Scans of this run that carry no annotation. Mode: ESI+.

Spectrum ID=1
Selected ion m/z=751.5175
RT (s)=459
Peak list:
226.9516:1,
751.5183:100

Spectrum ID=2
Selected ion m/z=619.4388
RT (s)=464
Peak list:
289.9448:1,
291.9405:1,
331.9553:1,
351.9602:1,
393.9702:3,
413.9778:1,
415.9725:2,
455.9917:3,
475.9953:3,
477.9895:5,
540.0073:15,
541.0145:1,
558.0161:5,
619.4394:100

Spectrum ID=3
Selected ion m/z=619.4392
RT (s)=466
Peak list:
287.9481:1,
331.9538:3,
351.9618:2,
393.9707:3,
395.9638:1,
413.9793:3,
415.9735:3,
455.9864:3,
475.9935:3,
477.9895:8,
540.0069:17,
541.0052:1,
558.0160:6,
619.4391:100

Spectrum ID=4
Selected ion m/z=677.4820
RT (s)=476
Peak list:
200.9510:15,
216.9171:2,
226.9489:2,
336.9248:2,
677.4828:100

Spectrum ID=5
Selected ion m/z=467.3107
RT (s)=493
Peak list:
80.9487:6,
467.3079:100

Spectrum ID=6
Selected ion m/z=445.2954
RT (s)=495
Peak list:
128.9527:20,
443.3365:21,
445.2924:100

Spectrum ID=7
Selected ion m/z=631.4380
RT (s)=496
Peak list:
90.9761:2,
128.9534:1,
158.9634:2,
226.9495:4,
631.4398:100

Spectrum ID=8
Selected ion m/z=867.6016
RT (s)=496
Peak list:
158.9590:4,
200.9498:7,
216.9270:4,
226.9524:12,
264.8580:5,
362.9229:4,
394.8887:5,
867.6034:100

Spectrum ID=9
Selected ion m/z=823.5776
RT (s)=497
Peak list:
90.9769:1,
158.9649:1,
226.9519:2,
352.9026:1,
427.1593:1,
823.5760:100

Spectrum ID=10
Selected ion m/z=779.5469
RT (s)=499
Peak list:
200.9521:1,
226.9473:1,
301.2088:1,
779.5500:100

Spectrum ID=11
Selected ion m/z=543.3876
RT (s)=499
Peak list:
200.9522:12,
216.9256:3,
284.2896:2,
540.5317:2,
543.3871:100

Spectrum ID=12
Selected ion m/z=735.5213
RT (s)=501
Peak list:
200.9511:1,
226.9547:1,
401.2986:1,
735.5220:100

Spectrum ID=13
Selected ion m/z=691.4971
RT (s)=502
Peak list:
90.9765:1,
158.9630:1,
216.9229:1,
226.9503:2,
691.4969:100

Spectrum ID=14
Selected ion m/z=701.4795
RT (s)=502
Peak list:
158.9628:3,
226.9505:10,
362.9226:1,
644.0051:2,
701.4815:100

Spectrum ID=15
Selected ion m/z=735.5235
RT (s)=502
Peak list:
158.9663:5,
200.9513:20,
226.9558:5,
326.8964:7,
378.9263:5,
735.5204:100

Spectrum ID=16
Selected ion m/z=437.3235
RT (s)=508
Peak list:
435.3073:5,
437.3203:100

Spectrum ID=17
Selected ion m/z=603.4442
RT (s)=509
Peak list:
80.9494:3,
200.9521:11,
260.9097:3,
603.4438:100

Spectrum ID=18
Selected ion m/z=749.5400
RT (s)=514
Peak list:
90.9779:7,
158.9647:6,
200.9567:4,
216.9217:12,
218.9233:4,
226.9506:14,
749.5389:100

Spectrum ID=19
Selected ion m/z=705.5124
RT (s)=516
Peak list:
158.9636:8,
174.9500:4,
200.9523:5,
218.9215:3,
226.9511:19,
227.9621:4,
232.9107:5,
294.9418:3,
362.9227:4,
430.9163:4,
705.5134:100

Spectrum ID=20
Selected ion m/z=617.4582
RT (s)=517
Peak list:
216.9227:2,
226.9522:2,
331.9516:4,
351.9649:3,
391.9749:2,
393.9724:5,
413.9738:3,
415.9719:3,
455.9851:6,
475.9893:6,
477.9902:13,
540.0057:28,
558.0192:9,
617.4606:100

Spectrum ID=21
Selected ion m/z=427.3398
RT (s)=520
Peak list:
90.9760:6,
158.9636:10,
184.8873:5,
226.9521:2,
311.2954:2,
427.3387:100

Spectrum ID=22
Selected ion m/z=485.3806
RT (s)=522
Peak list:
80.9479:7,
184.8894:4,
216.9220:4,
226.9503:7,
228.2318:10,
283.2633:8,
485.3803:100

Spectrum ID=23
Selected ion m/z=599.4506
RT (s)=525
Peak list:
200.9516:15,
311.2888:3,
312.3232:4,
596.5961:2,
599.4472:100

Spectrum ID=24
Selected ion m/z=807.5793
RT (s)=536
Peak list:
158.9655:7,
200.9518:17,
216.9234:7,
226.9492:19,
336.9283:13,
807.5787:100

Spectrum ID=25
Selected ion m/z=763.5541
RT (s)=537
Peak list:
158.9611:4,
200.9512:3,
216.9229:7,
218.9200:2,
226.9495:10,
352.9003:2,
362.9256:2,
410.8735:1,
420.8826:3,
763.5545:100

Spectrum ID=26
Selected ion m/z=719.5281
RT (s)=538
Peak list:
128.9540:1,
158.9657:2,
174.9507:2,
200.9510:2,
216.9215:1,
226.9518:2,
242.9373:2,
310.9301:3,
320.8583:1,
378.9113:2,
618.2741:1,
719.5287:100

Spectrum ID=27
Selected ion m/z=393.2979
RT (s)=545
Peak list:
121.0384:4,
149.0230:100,
150.0271:12,
281.1721:7,
393.2995:55

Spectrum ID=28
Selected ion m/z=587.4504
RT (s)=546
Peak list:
80.9489:4,
184.8896:4,
200.9499:9,
216.9216:5,
244.8431:5,
587.4490:100

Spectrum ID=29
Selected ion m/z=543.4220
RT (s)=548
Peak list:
64.9768:1,
90.9765:2,
184.8893:2,
200.9526:14,
216.9234:2,
226.9545:3,
242.8443:1,
252.8764:2,
256.2629:2,
311.2948:1,
320.8640:2,
336.9226:1,
540.5320:2,
543.4229:100

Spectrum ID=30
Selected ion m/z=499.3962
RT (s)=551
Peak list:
90.9762:12,
158.9631:18,
182.8936:3,
184.8884:9,
226.9505:17,
252.8732:3,
499.3980:100

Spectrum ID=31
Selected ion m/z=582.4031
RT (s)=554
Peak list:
158.9647:7,
184.8907:11,
200.9508:11,
216.9252:5,
242.8498:9,
252.8774:17,
582.4016:100

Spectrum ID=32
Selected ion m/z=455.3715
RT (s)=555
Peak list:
184.8903:19,
252.8746:6,
455.3685:100

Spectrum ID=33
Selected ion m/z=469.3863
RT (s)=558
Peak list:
184.8928:8,
200.9539:17,
469.3859:100

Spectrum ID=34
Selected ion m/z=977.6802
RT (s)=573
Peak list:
158.9630:28,
200.9506:12,
216.9171:11,
226.9520:61,
336.9247:16,
362.9240:27,
404.9115:15,
430.9190:15,
436.8741:10,
498.8947:8,
504.8575:8,
566.8920:8,
572.8469:9,
977.6753:100

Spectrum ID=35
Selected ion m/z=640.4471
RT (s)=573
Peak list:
90.9759:7,
158.9644:9,
200.9519:34,
226.9532:7,
232.9100:8,
252.8801:4,
283.2625:11,
310.9285:4,
311.2925:20,
312.3004:6,
637.1469:5,
638.1461:8,
638.6063:5,
640.4433:100

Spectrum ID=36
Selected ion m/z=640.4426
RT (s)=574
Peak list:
90.9758:4,
158.9627:8,
184.8880:8,
200.9513:35,
216.9196:5,
226.9547:6,
232.9154:4,
242.8483:6,
283.2643:13,
311.2962:15,
312.3028:3,
638.1475:5,
638.6223:7,
640.4456:100

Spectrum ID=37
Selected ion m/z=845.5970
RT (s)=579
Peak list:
158.9646:2,
200.9527:3,
216.9226:1,
218.9192:1,
226.9503:3,
310.9326:1,
336.9263:1,
368.8869:1,
378.9160:1,
436.8702:1,
843.5821:1,
845.5975:100

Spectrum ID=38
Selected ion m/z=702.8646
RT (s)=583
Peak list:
90.9771:14,
158.9645:47,
200.9525:13,
216.9240:5,
226.9512:100,
294.9422:6,
362.8511:5,
362.9257:16,
430.9136:6,
669.4645:5

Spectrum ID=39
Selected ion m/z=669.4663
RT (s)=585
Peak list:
90.9780:3,
158.9642:15,
190.9240:5,
200.9516:30,
216.9275:5,
226.9514:29,
232.9075:3,
311.2925:6,
312.2997:4,
326.8958:5,
336.9258:6,
667.4120:3,
667.6365:3,
669.4645:100

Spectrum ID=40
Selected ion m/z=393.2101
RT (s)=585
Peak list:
90.9784:5,
134.0953:6,
149.0220:6,
158.9666:4,
184.8902:3,
322.2495:4,
391.1884:6,
393.2104:100

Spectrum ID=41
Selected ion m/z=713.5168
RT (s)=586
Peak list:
158.9624:1,
200.9523:1,
216.9195:1,
226.9528:1,
713.5179:100

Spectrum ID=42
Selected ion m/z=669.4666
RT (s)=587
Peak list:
90.9764:6,
128.9505:5,
158.9642:25,
190.9225:5,
192.9239:5,
200.9520:38,
216.9217:5,
226.9509:38,
311.2964:5,
326.8966:5,
394.8878:6,
666.6495:4,
667.4032:8,
669.4656:100

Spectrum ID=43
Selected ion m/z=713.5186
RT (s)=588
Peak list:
158.9640:1,
174.9543:1,
200.9516:2,
216.9245:2,
218.9201:1,
226.9500:2,
310.8322:1,
711.4148:1,
713.5186:100

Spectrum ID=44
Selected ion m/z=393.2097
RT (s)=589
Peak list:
64.9768:4,
90.9775:11,
184.8871:6,
391.1916:7,
393.2109:100

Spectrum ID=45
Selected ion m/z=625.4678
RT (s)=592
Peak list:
158.9638:3,
216.9223:6,
226.9521:6,
477.9888:4,
540.0049:8,
622.0287:68,
623.0317:17,
625.4644:100

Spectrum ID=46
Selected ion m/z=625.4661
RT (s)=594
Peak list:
158.9633:4,
216.9233:5,
226.9519:7,
477.9902:5,
540.0051:13,
622.0284:100,
623.0327:25,
625.4652:98

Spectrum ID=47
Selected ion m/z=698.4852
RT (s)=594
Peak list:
90.9764:13,
158.9641:27,
200.9507:21,
216.9216:4,
218.9153:5,
226.9517:98,
294.9392:7,
362.9283:7,
430.9158:4,
698.4896:100

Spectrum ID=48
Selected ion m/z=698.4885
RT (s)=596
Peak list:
90.9766:12,
158.9637:33,
200.9508:14,
218.9200:10,
226.9524:100,
294.9367:5,
362.8486:6,
362.9256:9,
430.9132:5,
698.4866:86

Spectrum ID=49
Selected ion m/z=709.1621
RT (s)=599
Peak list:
158.9626:10,
174.9521:13,
184.8892:7,
200.9520:85,
216.9208:14,
226.9515:37,
232.9131:11,
234.9106:9,
310.9301:9,
336.9271:20,
368.8863:14,
707.1695:12,
707.4562:8,
709.1641:100

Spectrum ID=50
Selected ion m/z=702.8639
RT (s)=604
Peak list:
90.9761:10,
158.9641:22,
200.9530:8,
226.9518:100,
227.9552:5,
294.9419:7,
362.9268:15,
430.9102:6

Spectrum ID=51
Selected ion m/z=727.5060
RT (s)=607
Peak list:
90.9761:7,
158.9633:7,
200.9527:13,
216.9224:22,
226.9518:54,
252.8741:5,
320.8640:11,
326.8920:7,
352.8960:7,
388.8520:15,
456.8415:7,
685.4366:14,
686.4340:14,
727.5081:100

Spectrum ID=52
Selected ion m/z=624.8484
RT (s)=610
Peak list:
158.9634:8,
216.9240:7,
226.9507:12,
475.9934:4,
477.9922:5,
540.0050:12,
558.0174:5,
622.0283:100,
623.0307:16

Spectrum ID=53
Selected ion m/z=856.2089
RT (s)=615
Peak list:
90.9760:3,
158.9643:10,
200.9512:9,
216.9218:12,
218.9194:3,
226.9515:18,
310.9274:11,
362.9304:3,
378.9157:12,
420.8805:4,
446.9055:8,
514.8954:5,
582.8812:3,
856.2073:100

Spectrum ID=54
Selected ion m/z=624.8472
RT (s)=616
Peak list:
158.9627:7,
216.9221:6,
226.9515:10,
540.0056:10,
622.0289:100,
623.0330:15

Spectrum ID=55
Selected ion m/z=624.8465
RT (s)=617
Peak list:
158.9641:6,
216.9224:9,
226.9509:12,
477.9867:5,
540.0048:8,
622.0289:100,
623.0323:17

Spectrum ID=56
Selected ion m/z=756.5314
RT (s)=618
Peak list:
90.9771:16,
158.9646:18,
200.9522:15,
216.9222:49,
218.9171:6,
226.9508:100,
227.9506:6,
294.9399:8,
336.9315:10,
352.8965:20,
362.9238:8,
420.8837:6,
430.9114:5,
756.5304:63

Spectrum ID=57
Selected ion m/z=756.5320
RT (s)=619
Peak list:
90.9774:10,
158.9627:33,
200.9526:14,
216.9225:60,
218.9196:14,
226.9519:100,
336.9258:6,
352.8973:23,
362.9242:6,
404.9131:5,
420.8865:18,
430.9141:8,
488.8741:6,
756.5302:60

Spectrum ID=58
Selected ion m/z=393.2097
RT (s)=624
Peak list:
90.9767:6,
158.9657:11,
226.9540:3,
393.2101:100

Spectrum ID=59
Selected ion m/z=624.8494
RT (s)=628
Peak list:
158.9633:8,
216.9227:9,
226.9509:16,
477.9889:5,
540.0063:12,
558.0202:5,
622.0287:100,
623.0300:16

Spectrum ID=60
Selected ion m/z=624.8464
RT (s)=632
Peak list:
158.9634:8,
216.9225:11,
218.9192:4,
226.9510:18,
540.0087:11,
622.0282:100,
623.0307:18

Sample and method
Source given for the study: Marine Sediment
Mass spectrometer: impact
Study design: Marine reef sediment samples were extracted with methanol and profiled by untargeted LC-MS/MS for a molecular networking survey. No experimental treatment groups are defined; samples are environmental sediments with solvent blanks and standard mixes.
Sample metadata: extract: 50% methanol; method: C18 RP-UHPLC, positive mode, Bruker maXis Impact; material: marine reef sediment
Data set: SEED Sediment Samples Dec 2018
